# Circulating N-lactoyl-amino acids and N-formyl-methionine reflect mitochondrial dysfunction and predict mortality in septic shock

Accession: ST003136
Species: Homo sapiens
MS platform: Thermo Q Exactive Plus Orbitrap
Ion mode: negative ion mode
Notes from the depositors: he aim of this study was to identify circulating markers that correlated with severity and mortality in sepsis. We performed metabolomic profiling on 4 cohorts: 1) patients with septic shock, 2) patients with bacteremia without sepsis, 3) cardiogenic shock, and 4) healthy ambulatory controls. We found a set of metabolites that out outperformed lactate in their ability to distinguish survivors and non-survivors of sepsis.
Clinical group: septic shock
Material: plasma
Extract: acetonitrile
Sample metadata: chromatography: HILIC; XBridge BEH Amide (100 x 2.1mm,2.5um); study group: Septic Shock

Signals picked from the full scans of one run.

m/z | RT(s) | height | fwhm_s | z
98.007 | 278 | 9.0e4 | 7 | -
269.088 | 278 | 9.0e4 | 6 | -
264.073 | 278 | 8.6e4 | 6 | -
306.049 | 278 | 8.1e4 | 6 | -
240.022 | 278 | 8.0e4 | 6 | -
150.002 | 278 | 7.0e4 | 7 | -
164.016 | 278 | 6.6e4 | 5 | -
310.115 | 278 | 5.0e4 | 6 | -
286.041 | 278 | 4.4e4 | 5 | -
172.007 | 278 | 4.3e4 | 6 | -
162.023 | 278 | 4.2e4 | 19 | -
193.072 | 278 | 4.1e4 | 7 | -
96.987 | 278 | 3.8e4 | 6 | -
275.031 | 278 | 3.8e4 | 5 | -
210.077 | 279 | 9.2e5 | 6 | -
176.093 | 279 | 5.0e5 | 6 | -
328.107 | 279 | 3.2e5 | 11 | 1
94.981 | 279 | 3.1e5 | 9 | -
326.125 | 279 | 2.3e5 | 6 | -
313.114 | 279 | 1.7e5 | 13 | -
217.119 | 279 | 1.3e5 | 7 | -
173.057 | 279 | 1.3e5 | 12 | -
511.108 | 279 | 1.1e5 | 5 | -
187.109 | 279 | 9.9e4 | 6 | -
332.145 | 279 | 8.3e4 | 8 | -
282.083 | 279 | 7.6e4 | 7 | -
141.067 | 279 | 5.7e4 | 6 | -
151.051 | 279 | 4.0e4 | 6 | -
297.102 | 279 | 3.8e4 | 7 | -
431.009 | 279 | 3.5e4 | 8 | -
103.004 | 280 | 8.0e5 | 8 | -
416.011 | 280 | 6.0e5 | 11 | 1
434.021 | 280 | 4.9e5 | 11 | 1
390.141 | 280 | 4.4e5 | 5 | -
331.071 | 280 | 3.4e5 | 9 | -
282.034 | 280 | 2.8e5 | 6 | -
202.109 | 280 | 2.0e5 | 6 | -
205.053 | 280 | 1.6e5 | 6 | -
325.077 | 280 | 1.6e5 | 6 | -
154.062 | 280 | 9.0e4 | 7 | -
